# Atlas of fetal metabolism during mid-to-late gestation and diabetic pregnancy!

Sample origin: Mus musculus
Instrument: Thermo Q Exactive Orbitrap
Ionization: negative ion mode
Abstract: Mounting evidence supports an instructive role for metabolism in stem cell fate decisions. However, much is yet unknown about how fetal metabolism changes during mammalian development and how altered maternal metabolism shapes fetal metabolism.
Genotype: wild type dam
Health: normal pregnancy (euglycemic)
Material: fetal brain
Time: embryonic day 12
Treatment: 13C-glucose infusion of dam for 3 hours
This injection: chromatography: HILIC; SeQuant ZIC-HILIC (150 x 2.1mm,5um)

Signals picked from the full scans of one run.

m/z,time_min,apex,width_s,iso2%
145.9963,4.97,3.5e4,16,-
404.1653,4.97,3.0e4,47,-
171.0394,4.97,2.7e4,57,-
320.0602,4.97,2.7e4,19,-
176.0003,4.97,2.1e4,15,-
266.0613,4.97,1.6e4,16,-
197.9559,4.97,1.6e4,25,-
134.0263,4.97,1.5e4,12,-
288.0565,4.97,1.3e4,28,-
240.0449,4.97,1.3e4,22,-
200.0013,4.97,1.2e4,70,-
203.0655,5.03,1.4e5,22,13
225.0628,5.03,1.2e5,22,-
320.1595,5.03,1.2e5,19,-
183.0290,5.03,7.2e4,45,-
414.1680,5.03,6.2e4,25,-
182.0552,5.03,5.5e4,22,-
320.0090,5.03,4.1e4,19,-
182.8983,5.03,3.7e4,51,-
185.0260,5.03,2.3e4,187,-
310.1279,5.03,2.1e4,118,-
166.1091,5.03,1.8e4,54,-
138.9857,5.03,1.8e4,38,-
306.0745,5.03,1.4e4,35,-
199.0084,5.08,9.8e4,25,-
155.0443,5.08,9.3e4,25,-
199.0435,5.08,7.3e4,38,-
140.9844,5.08,7.0e4,82,-
316.1146,5.08,6.4e4,19,-
337.0421,5.08,5.3e4,28,-
185.0201,5.08,4.2e4,25,-
206.0757,5.08,3.6e4,22,-
180.0318,5.08,3.2e4,16,-
387.1151,5.08,2.4e4,16,-
265.0554,5.08,1.6e4,22,-
116.0488,5.08,1.6e4,22,-
284.0135,5.08,1.6e4,16,-
126.0542,5.08,1.2e4,32,-
72.9680,5.08,1.2e4,32,-
231.0857,5.08,1.1e4,25,-
346.0887,5.13,1.4e5,12,-
259.1284,5.13,1.3e5,34,-
199.0543,5.13,8.2e4,25,-
182.9541,5.13,8.0e4,44,-
403.1098,5.13,7.2e4,16,-
199.0150,5.13,6.9e4,19,-
425.1071,5.13,6.6e4,19,-
344.0731,5.13,4.9e4,16,-
199.0198,5.13,4.9e4,28,-
434.1575,5.13,3.7e4,31,-
182.9791,5.13,3.6e4,73,-
182.9459,5.13,3.1e4,51,-
368.0706,5.13,2.6e4,19,-
338.0710,5.13,2.5e4,12,-
242.0417,5.13,2.5e4,22,-
602.1947,5.13,2.0e4,13,-
158.0441,5.13,1.7e4,34,-
141.0902,5.13,1.3e4,22,-
155.1059,5.13,1.1e4,22,-
389.0827,5.18,6.7e4,19,-
433.1201,5.18,6.5e4,19,-
302.0133,5.18,5.7e4,31,-
325.0343,5.18,4.8e4,16,-
373.0519,5.18,4.3e4,31,-
437.1666,5.18,4.1e4,19,-
78.9569,5.18,3.1e4,25,-
516.1581,5.18,2.8e4,16,-
224.0361,5.18,2.3e4,25,-
167.0333,5.18,2.0e4,19,-
203.0289,5.18,1.9e4,16,-
633.1718,5.18,1.7e4,86,-
199.0040,5.23,2.1e5,19,-
303.0096,5.23,2.0e5,31,-
199.0455,5.23,1.5e5,28,-
407.0660,5.23,9.3e4,22,-
293.1127,5.23,8.6e4,28,-
182.9868,5.23,8.4e4,22,-
420.1251,5.23,8.3e4,32,-
265.0080,5.23,8.2e4,35,-
199.0698,5.23,8.2e4,13,-
80.9726,5.23,7.8e4,28,-
380.9864,5.23,7.6e4,35,-
159.0305,5.23,7.2e4,32,-
357.0681,5.23,6.5e4,19,-
390.0781,5.23,6.0e4,32,-
199.0482,5.23,5.9e4,31,-
136.0385,5.23,5.2e4,31,-
358.0720,5.23,4.3e4,16,-
477.0569,5.23,3.3e4,16,-
315.0009,5.23,3.0e4,22,-
199.0596,5.23,2.9e4,16,-
437.0362,5.23,2.7e4,22,-
406.0701,5.23,2.5e4,16,-
166.0208,5.23,2.1e4,165,-
392.0765,5.23,2.0e4,16,-
379.9902,5.23,1.9e4,32,-
137.0256,5.23,1.8e4,260,-
114.0372,5.23,1.8e4,22,-
76.0104,5.23,1.5e4,28,-
172.9965,5.23,1.4e4,22,-
277.0133,5.23,1.4e4,19,-
269.2469,5.23,1.4e4,73,-
143.0107,5.23,1.2e4,28,-
157.0236,5.29,2.2e5,32,-
158.0269,5.29,1.1e5,32,-
225.0323,5.29,9.1e4,28,-
621.1062,5.29,7.6e4,19,-
113.0338,5.29,6.3e4,35,-
298.9614,5.29,5.4e4,25,-
317.0163,5.29,5.3e4,16,-
199.0735,5.29,5.0e4,32,-
236.9918,5.29,4.5e4,31,-
187.0592,5.29,4.2e4,44,-
503.0533,5.29,3.8e4,19,-
160.0336,5.29,3.2e4,22,-
429.0478,5.29,3.1e4,22,-
359.0747,5.29,3.1e4,19,-
643.0882,5.29,2.5e4,16,-
422.1411,5.29,2.4e4,19,-
121.0488,5.29,2.2e4,22,-
250.1432,5.29,1.4e4,22,-
226.9523,5.29,1.2e4,80,-
217.1067,5.29,1.2e4,16,-
402.9680,5.29,1.2e4,19,-
391.0304,5.34,1.1e5,16,-
190.9879,5.34,8.3e4,22,-
199.1122,5.34,7.9e4,25,-
190.9480,5.34,7.0e4,16,-
191.0271,5.34,6.9e4,35,-
399.0493,5.34,6.8e4,19,-
182.8962,5.34,6.7e4,28,-
413.0441,5.34,5.3e4,19,-
261.0107,5.34,5.1e4,35,-
191.0897,5.34,4.6e4,41,-
129.0009,5.34,4.3e4,41,-
261.0043,5.34,3.9e4,22,-
610.1665,5.34,3.9e4,22,-
128.9786,5.34,3.5e4,13,-
191.0539,5.34,3.2e4,25,-
632.1469,5.34,3.0e4,16,-
217.0140,5.34,2.8e4,22,-
390.0341,5.34,2.8e4,16,-
191.0067,5.34,2.6e4,41,-
398.0515,5.34,2.4e4,13,-
326.9819,5.34,2.4e4,32,-
184.8920,5.34,2.3e4,28,-
129.0568,5.34,2.1e4,38,-
254.9937,5.34,1.9e4,19,-
514.0958,5.34,1.4e4,19,-
85.0278,5.39,2.2e5,54,-
381.0288,5.39,6.5e4,22,-
443.0439,5.39,5.2e4,28,-
363.1041,5.39,5.1e4,25,-
363.0713,5.39,3.4e4,28,-
373.0998,5.39,3.0e4,19,-
365.0339,5.39,2.8e4,57,-
166.0759,5.39,2.7e4,117,-
295.9920,5.39,2.6e4,22,-
349.0504,5.39,2.0e4,22,-
305.0000,5.39,2.0e4,32,-
433.1914,5.39,2.0e4,25,-
621.2090,5.39,1.8e4,16,-
242.0766,5.44,1.1e5,29,-
388.0791,5.44,6.0e4,32,-
191.0251,5.44,5.0e4,29,-
393.1147,5.44,4.5e4,22,-
450.9774,5.44,4.0e4,38,-
213.0000,5.44,4.0e4,35,-
221.0799,5.44,3.6e4,32,-
402.1051,5.44,3.5e4,29,-
129.0216,5.44,2.6e4,25,-
166.0451,5.44,2.1e4,95,-
432.1044,5.44,2.0e4,25,-
173.0549,5.49,1.9e5,29,-
443.1046,5.49,1.8e5,19,-
146.0804,5.49,1.3e5,29,-
293.9955,5.49,1.2e5,51,-
371.9722,5.49,6.8e4,32,-
116.0548,5.49,3.6e4,19,-
116.0654,5.49,3.1e4,13,-
184.9513,5.49,2.8e4,60,-
279.0970,5.49,2.4e4,25,-
324.9915,5.49,2.1e4,25,-
450.9452,5.49,1.8e4,25,-
127.0382,5.49,1.7e4,83,-
74.9921,5.49,1.5e4,25,-
251.0020,5.49,1.3e4,19,-
275.0006,5.49,1.2e4,16,-
122.9739,5.55,1.1e5,70,-
435.0867,5.55,6.1e4,25,-
182.9292,5.55,3.6e4,73,-
412.1071,5.55,3.1e4,38,-
191.0873,5.55,2.7e4,38,-
190.9826,5.55,2.6e4,22,-
152.5328,5.55,2.5e4,51,-
184.9344,5.55,1.9e4,35,-
306.0562,5.55,1.5e4,19,-
290.0865,5.55,1.5e4,19,-
257.9231,5.55,1.3e4,29,-
252.9927,5.55,1.3e4,19,-
204.9113,5.55,1.3e4,16,-
138.9856,5.55,1.2e4,29,-
433.1202,5.60,8.3e4,22,-
190.9902,5.60,7.3e4,16,-
171.0758,5.60,5.8e4,42,-
151.0242,5.60,5.5e4,32,-
116.0568,5.60,5.3e4,13,-
364.9828,5.60,5.2e4,35,-
480.1371,5.60,4.0e4,22,-
239.5652,5.60,4.0e4,22,-
265.0427,5.60,3.4e4,35,-
377.1397,5.60,3.0e4,41,-
153.0287,5.60,3.0e4,29,-
210.0591,5.60,2.5e4,22,-
116.1030,5.60,2.2e4,13,-
168.0565,5.60,2.0e4,244,-
156.9416,5.60,1.5e4,13,-
297.1511,5.60,1.5e4,70,-
250.9850,5.60,1.2e4,25,-
421.1661,5.60,1.1e4,16,-
182.9870,5.66,8.2e4,19,-
182.9542,5.66,7.9e4,104,-
128.0699,5.66,7.4e4,29,-
425.1026,5.66,7.0e4,22,-
207.0493,5.66,5.2e4,29,-
188.9376,5.66,3.4e4,29,-
298.9118,5.66,2.9e4,29,-
116.0658,5.66,2.7e4,16,-
290.0275,5.66,2.6e4,22,-
94.9913,5.66,2.6e4,105,-
390.9790,5.66,2.6e4,48,-
140.9762,5.66,2.4e4,42,-
215.0457,5.66,2.3e4,54,-
129.0370,5.66,1.9e4,16,-
138.9397,5.66,1.5e4,22,-
470.0061,5.66,1.5e4,13,-
223.0266,5.66,1.2e4,22,-
233.0763,5.71,2.2e5,22,-
168.0760,5.71,1.8e5,22,-
206.0450,5.71,1.2e5,45,-
143.0443,5.71,9.6e4,22,-
784.1456,5.71,8.7e4,22,-
96.9757,5.71,7.4e4,222,-
122.9657,5.71,6.0e4,48,-
391.5690,5.71,4.2e4,26,-
192.0862,5.71,3.3e4,29,-
150.0403,5.71,2.8e4,22,-
302.1339,5.71,2.8e4,25,-
174.9529,5.71,2.3e4,38,-
272.0173,5.71,2.0e4,29,-
166.9556,5.71,1.9e4,48,-
220.9347,5.71,1.8e4,35,-
182.9274,5.71,1.7e4,41,-
240.0530,5.71,1.6e4,19,-
94.9757,5.71,1.5e4,98,-
355.0958,5.71,1.4e4,13,-
149.0436,5.76,2.0e5,26,-
206.0651,5.76,9.0e4,23,-
184.9661,5.76,5.4e4,60,-
189.0748,5.76,4.7e4,76,-
232.9230,5.76,4.1e4,38,-
173.9558,5.76,3.3e4,42,-
238.0931,5.76,1.9e4,19,-
342.0407,5.76,1.8e4,19,-
184.9679,5.76,1.7e4,19,-
108.0276,5.76,1.7e4,13,-
194.9384,5.76,1.7e4,19,-
113.0590,5.76,1.7e4,92,-
202.0703,5.76,1.6e4,19,-
197.9559,5.76,1.4e4,35,-
165.0750,5.82,1.8e5,26,-
116.9267,5.82,1.5e5,29,-
194.9041,5.82,1.3e5,26,-
182.9901,5.82,9.0e4,114,-
296.0718,5.82,7.7e4,29,-
179.0333,5.82,5.0e4,29,-
154.9454,5.82,4.4e4,45,-
145.0599,5.82,4.0e4,26,-
182.9958,5.82,3.8e4,38,-
143.9137,5.82,3.4e4,48,-
209.0751,5.82,3.4e4,23,-
420.1421,5.82,3.0e4,29,-
242.1017,5.82,2.8e4,191,-
134.9712,5.82,2.8e4,35,-
283.0767,5.82,2.4e4,35,-
272.8816,5.82,2.3e4,19,-
154.0467,5.82,2.2e4,32,-
177.0388,5.82,2.0e4,51,-
182.9757,5.82,2.0e4,35,-
195.9039,5.82,1.9e4,19,-
253.0297,5.82,1.8e4,38,-
217.0702,5.82,1.7e4,45,-
254.0323,5.87,1.9e5,22,-
189.0023,5.87,1.8e5,64,-
187.1069,5.87,1.1e5,22,-
88.0386,5.87,9.4e4,22,-
114.0672,5.87,9.1e4,19,-
114.0399,5.87,6.7e4,13,-
218.0288,5.87,4.6e4,29,-
196.0270,5.87,4.1e4,29,-
128.0084,5.87,4.1e4,26,-
215.0908,5.87,3.9e4,38,-
139.0051,5.87,3.3e4,38,-
343.0612,5.87,3.2e4,32,-
215.0546,5.87,3.2e4,105,-
414.1494,5.87,3.1e4,13,-
225.0536,5.87,3.1e4,38,-
288.0196,5.87,3.1e4,22,-
429.1486,5.87,3.0e4,35,-
292.0456,5.87,2.8e4,19,-
411.0870,5.87,2.4e4,29,-
305.0095,5.87,2.4e4,13,-
127.9971,5.87,2.3e4,32,-
201.0861,5.87,2.2e4,26,-
114.0375,5.87,1.9e4,19,-
244.1174,5.87,1.9e4,114,-
205.0811,5.87,1.8e4,19,-
342.1320,5.87,1.5e4,13,-
170.9951,5.92,2.2e5,42,-
212.0216,5.92,1.6e5,19,-
131.0444,5.92,9.5e4,22,-
242.0393,5.92,9.1e4,22,-
300.0376,5.92,8.7e4,35,-
413.1338,5.92,7.5e4,22,-
166.0161,5.92,5.9e4,26,-
236.0033,5.92,5.9e4,35,-
114.0500,5.92,5.7e4,19,-
235.9519,5.92,5.5e4,32,-
117.0643,5.92,5.4e4,26,-
180.0902,5.92,4.2e4,13,-
114.0869,5.92,4.2e4,22,-
336.8964,5.92,4.0e4,38,-
135.0201,5.92,3.7e4,41,-
272.0597,5.92,3.5e4,22,-
317.1096,5.92,3.3e4,16,-
308.0109,5.92,3.0e4,19,-
114.0222,5.92,2.8e4,22,-
358.1057,5.92,2.7e4,29,-
208.9330,5.92,2.5e4,26,-
115.0509,5.92,2.5e4,22,-
339.0917,5.92,2.5e4,16,-
222.0424,5.92,2.5e4,19,-
114.0179,5.92,2.5e4,267,-
234.0603,5.92,2.4e4,26,-
297.1437,5.92,2.3e4,13,-
238.0291,5.92,2.2e4,16,-
114.0486,5.92,2.0e4,16,-
432.0064,5.92,1.8e4,13,-
215.1021,5.92,1.7e4,13,-
401.1540,5.92,1.7e4,13,-
229.0701,5.92,1.6e4,82,-
252.1073,5.98,1.4e5,22,-
132.0284,5.98,1.0e5,41,-
372.0914,5.98,9.8e4,22,-
405.1019,5.98,8.4e4,19,-
277.0847,5.98,7.7e4,22,-
399.0941,5.98,7.7e4,19,-
354.0809,5.98,6.4e4,19,-
594.2068,5.98,6.1e4,13,-
135.0213,5.98,5.3e4,41,-
361.1383,5.98,5.1e4,13,-
218.0207,5.98,4.3e4,19,-
473.1177,5.98,3.6e4,13,-
223.0707,5.98,3.0e4,13,-
369.0964,5.98,2.9e4,16,-
282.0826,5.98,2.7e4,22,-
406.8999,5.98,2.5e4,26,-
309.0980,5.98,2.2e4,13,-
216.0859,5.98,2.2e4,76,-
602.2384,5.98,2.1e4,13,-
402.0908,5.98,1.9e4,13,-
86.0230,5.98,1.8e4,172,-
276.0531,5.98,1.7e4,13,-
334.9894,6.03,1.8e5,19,-
239.0020,6.03,1.6e5,51,-
135.0102,6.03,1.2e5,22,-
348.0849,6.03,1.1e5,22,-
316.9788,6.03,1.1e5,16,-
182.9344,6.03,9.7e4,79,-
114.0412,6.03,9.7e4,19,-
229.0465,6.03,7.7e4,22,-
114.0685,6.03,5.4e4,22,-
333.9931,6.03,5.1e4,19,-
180.0386,6.03,4.7e4,19,-
167.0112,6.03,4.2e4,19,-
238.0056,6.03,4.1e4,48,-
114.0577,6.03,4.1e4,22,-
252.0644,6.03,3.6e4,19,-
350.0916,6.03,3.6e4,19,-
163.0383,6.03,3.3e4,22,-
180.0731,6.03,3.2e4,19,-
333.0104,6.03,2.9e4,13,-
137.9848,6.03,2.8e4,22,-
315.9825,6.03,2.7e4,19,-
162.0389,6.03,2.7e4,41,-
180.0714,6.03,2.5e4,16,-
94.9685,6.03,2.4e4,133,-
118.0676,6.03,2.4e4,19,-
172.0449,6.03,2.1e4,19,-
336.0580,6.03,2.0e4,19,-
